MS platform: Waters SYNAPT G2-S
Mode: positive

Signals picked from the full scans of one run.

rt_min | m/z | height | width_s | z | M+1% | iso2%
12.00 | 299.061 | 8.2e2 | 9 | - | - | -
12.00 | 187.126 | 8.0e2 | 5 | - | - | -
12.00 | 163.076 | 6.8e2 | 5 | - | - | -
12.00 | 223.064 | 6.3e2 | 4 | - | - | -
12.00 | 271.262 | 5.9e2 | 4 | - | - | -
12.00 | 299.294 | 4.4e2 | 4 | - | - | -
12.00 | 297.082 | 4.2e2 | 5 | - | - | -
12.00 | 161.132 | 3.6e2 | 7 | - | - | -
12.05 | 224.128 | 8.0e2 | 10 | - | - | -
12.09 | 177.127 | 3.0e3 | 5 | - | - | -
12.09 | 281.050 | 2.0e3 | 5 | 1 | 30 | 18
12.09 | 179.107 | 1.4e3 | 5 | - | - | -
12.09 | 299.061 | 9.6e2 | 5 | 1 | 23 | -
12.09 | 223.063 | 8.1e2 | 6 | - | - | -
12.09 | 191.143 | 3.6e2 | 16 | - | - | -
12.14 | 278.834 | 3.8e2 | 9 | - | - | -
12.18 | 281.050 | 1.4e3 | 5 | - | - | -
12.18 | 250.118 | 1.3e3 | 5 | - | - | -
12.18 | 133.065 | 6.9e2 | 5 | - | - | -
12.18 | 355.068 | 5.1e2 | 13 | - | - | -
12.19 | 223.063 | 6.4e2 | 6 | - | - | -
12.22 | 140.068 | 8.2e2 | 11 | - | - | -
12.24 | 246.862 | 2.1e3 | 6 | - | - | -
12.27 | 281.051 | 1.3e3 | 4 | - | - | -
12.27 | 179.106 | 1.3e3 | 4 | - | - | -
12.27 | 219.174 | 1.0e3 | 4 | - | - | -
12.27 | 299.060 | 7.0e2 | 5 | - | - | -
12.27 | 299.294 | 5.0e2 | 4 | - | - | -
12.27 | 297.081 | 4.0e2 | 11 | - | - | -
12.32 | 230.890 | 1.1e3 | 11 | - | - | -
12.32 | 159.969 | 9.4e2 | 16 | - | - | -
12.32 | 193.930 | 8.2e2 | 10 | - | - | -
12.32 | 209.951 | 6.2e2 | 17 | - | - | -
12.32 | 413.266 | 3.9e2 | 17 | 1 | 30 | -
12.32 | 296.845 | 3.8e2 | 17 | - | - | -
12.32 | 236.877 | 3.6e2 | 17 | - | - | -
12.37 | 250.118 | 1.0e3 | 5 | - | - | -
12.37 | 219.173 | 1.0e3 | 5 | - | - | -
12.37 | 187.126 | 9.7e2 | 5 | - | - | -
12.42 | 219.936 | 9.2e2 | 36 | - | - | -
12.45 | 177.127 | 2.5e3 | 6 | - | - | -
12.45 | 281.050 | 1.2e3 | 4 | 1 | 27 | -
12.45 | 179.106 | 1.2e3 | 4 | - | - | -
12.45 | 250.118 | 1.0e3 | 4 | - | - | -
12.45 | 163.075 | 7.0e2 | 10 | - | - | -
12.45 | 159.117 | 5.7e2 | 6 | - | - | -
12.45 | 299.062 | 5.6e2 | 9 | - | - | -
12.45 | 271.262 | 5.0e2 | 4 | - | - | -
12.47 | 223.063 | 4.8e2 | 15 | - | - | -
12.51 | 141.959 | 2.6e3 | 5 | - | - | -
12.51 | 159.969 | 1.4e3 | 10 | - | - | -
12.51 | 217.104 | 1.0e3 | 11 | - | - | -
12.51 | 158.972 | 4.1e2 | 21 | - | - | -
12.51 | 173.078 | 4.1e2 | 16 | - | - | -
12.51 | 248.901 | 3.8e2 | 26 | - | - | -
12.55 | 161.095 | 2.6e3 | 4 | - | - | -
12.55 | 179.107 | 1.3e3 | 4 | - | - | -
12.55 | 281.049 | 1.1e3 | 4 | - | - | -
12.55 | 219.174 | 1.0e3 | 4 | - | - | -
12.55 | 170.097 | 8.6e2 | 4 | - | - | -
12.60 | 141.958 | 2.6e3 | 4 | - | - | -
12.60 | 194.118 | 1.1e3 | 10 | - | - | -
12.60 | 218.867 | 6.3e2 | 20 | - | - | -
12.60 | 245.865 | 6.0e2 | 15 | - | - | -
12.60 | 182.962 | 5.0e2 | 10 | - | - | -
12.60 | 173.078 | 5.0e2 | 10 | - | - | -
12.60 | 179.126 | 3.7e2 | 12 | - | - | -
12.63 | 281.051 | 8.7e2 | 6 | - | - | -
12.63 | 187.126 | 7.6e2 | 5 | - | - | -
12.63 | 162.100 | 4.4e2 | 5 | - | - | -
12.68 | 217.104 | 1.3e3 | 10 | - | - | -
12.68 | 193.930 | 1.0e3 | 12 | - | - | -
12.68 | 116.972 | 8.5e2 | 10 | - | - | -
12.69 | 178.123 | 2.8e3 | 5 | 1 | 13 | -
12.73 | 179.107 | 1.2e3 | 10 | - | - | -
12.73 | 219.174 | 9.6e2 | 4 | - | - | -
12.73 | 250.118 | 9.4e2 | 4 | - | - | -
12.73 | 281.050 | 8.1e2 | 4 | - | - | -
12.73 | 299.295 | 4.1e2 | 7 | - | - | -
12.78 | 141.959 | 2.8e3 | 5 | - | - | -
12.78 | 217.104 | 1.3e3 | 5 | - | - | -
12.78 | 224.128 | 8.8e2 | 11 | - | - | -
12.81 | 179.093 | 1.2e3 | 8 | - | - | -
12.81 | 137.082 | 4.4e2 | 8 | - | - | -
12.82 | 281.051 | 7.7e2 | 5 | - | - | -
12.82 | 170.097 | 7.0e2 | 5 | - | - | -
12.82 | 133.065 | 6.6e2 | 5 | - | - | -
12.82 | 131.082 | 5.4e2 | 15 | - | - | -
12.86 | 215.125 | 7.3e2 | 22 | - | - | -
12.88 | 178.123 | 2.5e3 | 10 | - | - | -
12.88 | 217.104 | 1.6e3 | 5 | - | - | -
12.88 | 229.141 | 9.9e2 | 40 | - | - | -
12.88 | 140.962 | 7.7e2 | 22 | - | - | -
12.88 | 139.988 | 7.3e2 | 5 | - | - | -
12.88 | 264.872 | 5.2e2 | 9 | - | - | -
12.88 | 118.967 | 4.5e2 | 10 | - | - | -
12.88 | 130.159 | 4.1e2 | 10 | - | - | -
12.88 | 248.900 | 3.9e2 | 17 | - | - | -
12.88 | 206.917 | 3.7e2 | 7 | - | - | -
12.88 | 114.965 | 3.4e2 | 17 | - | - | -
12.91 | 177.127 | 2.5e3 | 5 | - | - | -
12.91 | 281.051 | 7.6e2 | 5 | - | - | -
12.91 | 299.061 | 3.4e2 | 10 | - | - | -
12.93 | 131.083 | 4.9e2 | 6 | - | - | -
12.97 | 113.963 | 6.4e3 | 5 | - | - | -
12.97 | 131.974 | 3.4e3 | 5 | - | - | -
12.97 | 217.104 | 1.5e3 | 5 | 1 | 12 | -
12.97 | 116.972 | 9.6e2 | 5 | - | - | -
12.97 | 173.078 | 6.4e2 | 11 | - | - | -
12.97 | 137.964 | 4.2e2 | 5 | - | - | -
12.97 | 122.019 | 3.9e2 | 17 | - | - | -
12.97 | 280.873 | 3.7e2 | 4 | - | - | -
12.97 | 158.972 | 3.4e2 | 32 | - | - | -
12.99 | 178.131 | 3.6e2 | 8 | - | - | -
13.01 | 179.106 | 1.2e3 | 4 | - | - | -
13.01 | 281.050 | 8.9e2 | 4 | - | - | -
13.06 | 178.123 | 2.3e3 | 9 | - | - | -
13.06 | 301.074 | 9.0e2 | 10 | - | - | -
13.06 | 227.175 | 7.3e2 | 11 | - | - | -
13.06 | 218.868 | 6.0e2 | 17 | - | - | -
13.06 | 173.078 | 5.6e2 | 11 | - | - | -
13.06 | 130.159 | 4.7e2 | 11 | - | - | -
13.06 | 155.974 | 4.7e2 | 32 | - | - | -
13.06 | 121.966 | 3.5e2 | 12 | - | - | -
13.10 | 219.175 | 9.9e2 | 5 | - | - | -
13.10 | 281.050 | 8.6e2 | 5 | - | - | -
13.13 | 191.941 | 1.8e3 | 33 | - | - | -
13.13 | 174.985 | 3.6e2 | 11 | - | - | -
13.15 | 193.930 | 9.8e2 | 10 | - | - | -
13.15 | 141.983 | 3.6e2 | 55 | - | - | -
13.19 | 177.127 | 3.0e3 | 4 | - | - | -
13.19 | 250.118 | 1.1e3 | 4 | - | - | -
13.19 | 281.051 | 9.9e2 | 5 | - | - | -
13.19 | 299.061 | 4.7e2 | 5 | - | - | -
13.19 | 223.063 | 3.5e2 | 11 | - | - | -
13.25 | 112.966 | 4.4e2 | 10 | - | - | -
13.25 | 111.968 | 3.4e2 | 6 | - | - | -
13.28 | 149.024 | 1.4e3 | 4 | - | - | -
13.28 | 179.107 | 1.2e3 | 4 | - | - | -
13.28 | 219.174 | 8.9e2 | 4 | - | - | -
13.33 | 141.959 | 2.0e3 | 11 | - | - | -
13.33 | 217.104 | 1.0e3 | 5 | - | - | -
13.41 | 301.075 | 1.2e3 | 20 | - | - | -
13.41 | 413.265 | 3.7e2 | 17 | - | - | -
13.46 | 179.107 | 1.3e3 | 4 | - | - | -
13.46 | 281.051 | 1.0e3 | 4 | - | - | -
13.46 | 133.065 | 6.0e2 | 4 | - | - | -
13.51 | 141.959 | 2.3e3 | 5 | - | - | -
13.56 | 219.174 | 1.2e3 | 5 | 1 | 25 | -
13.56 | 281.050 | 9.6e2 | 5 | - | - | -
13.56 | 250.118 | 8.2e2 | 5 | - | - | -
13.56 | 159.117 | 7.4e2 | 5 | - | - | -
13.56 | 282.050 | 5.0e2 | 11 | - | - | -
13.56 | 299.061 | 5.0e2 | 6 | - | - | -
13.59 | 159.969 | 1.1e3 | 5 | - | - | -
13.59 | 278.834 | 3.4e2 | 17 | - | - | -
13.61 | 178.123 | 5.0e2 | 22 | - | - | -
13.61 | 429.239 | 3.8e2 | 11 | - | - | -
13.64 | 163.075 | 6.6e2 | 5 | - | - | -
13.64 | 223.063 | 6.5e2 | 7 | - | - | -
13.64 | 133.064 | 6.4e2 | 5 | - | - | -
13.64 | 299.062 | 4.2e2 | 9 | - | - | -
13.64 | 161.133 | 3.9e2 | 10 | - | - | -
13.70 | 217.104 | 9.7e2 | 5 | - | - | -
13.74 | 161.095 | 2.6e3 | 4 | 1 | 12 | -
13.74 | 281.050 | 1.2e3 | 4 | - | - | -
13.74 | 219.174 | 1.1e3 | 4 | - | - | -
13.74 | 250.118 | 1.0e3 | 4 | 1 | 18 | -
13.74 | 271.262 | 6.3e2 | 5 | - | - | -
13.79 | 156.042 | 1.9e3 | 17 | - | - | -
13.83 | 250.118 | 1.1e3 | 5 | - | - | -
13.83 | 219.173 | 1.0e3 | 5 | - | - | -
13.87 | 168.925 | 7.4e2 | 10 | - | - | -
13.89 | 173.078 | 4.0e2 | 12 | - | - | -
13.89 | 174.985 | 3.6e2 | 11 | - | - | -
13.92 | 161.095 | 3.0e3 | 4 | - | - | -
13.92 | 177.127 | 2.8e3 | 4 | - | - | -
13.92 | 219.173 | 1.1e3 | 4 | - | - | -
13.92 | 223.063 | 6.4e2 | 6 | - | - | -
13.92 | 133.065 | 5.5e2 | 4 | - | - | -
14.02 | 170.096 | 1.0e3 | 4 | - | - | -
14.02 | 299.061 | 5.4e2 | 4 | - | - | -
14.02 | 223.064 | 5.2e2 | 3 | - | - | -
14.02 | 178.130 | 4.7e2 | 30 | - | - | -
14.02 | 161.132 | 3.4e2 | 4 | - | - | -
14.05 | 191.941 | 1.3e3 | 5 | - | - | -
14.05 | 413.265 | 3.9e2 | 48 | - | - | -
14.07 | 140.962 | 5.0e2 | 12 | - | - | -
14.07 | 174.972 | 4.5e2 | 50 | - | - | -
14.10 | 281.050 | 1.6e3 | 6 | - | - | -
14.10 | 250.118 | 1.4e3 | 5 | - | - | -
14.10 | 219.173 | 1.3e3 | 5 | - | - | -
14.10 | 179.107 | 1.3e3 | 5 | - | - | -
14.10 | 228.232 | 8.2e2 | 5 | - | - | -
14.10 | 355.069 | 4.5e2 | 6 | - | - | -
14.20 | 281.050 | 1.5e3 | 4 | - | - | -
14.20 | 250.118 | 1.3e3 | 4 | - | - | -
14.20 | 179.107 | 1.1e3 | 4 | - | - | -
14.20 | 219.174 | 1.0e3 | 4 | - | - | -
14.20 | 223.063 | 7.2e2 | 6 | - | - | -
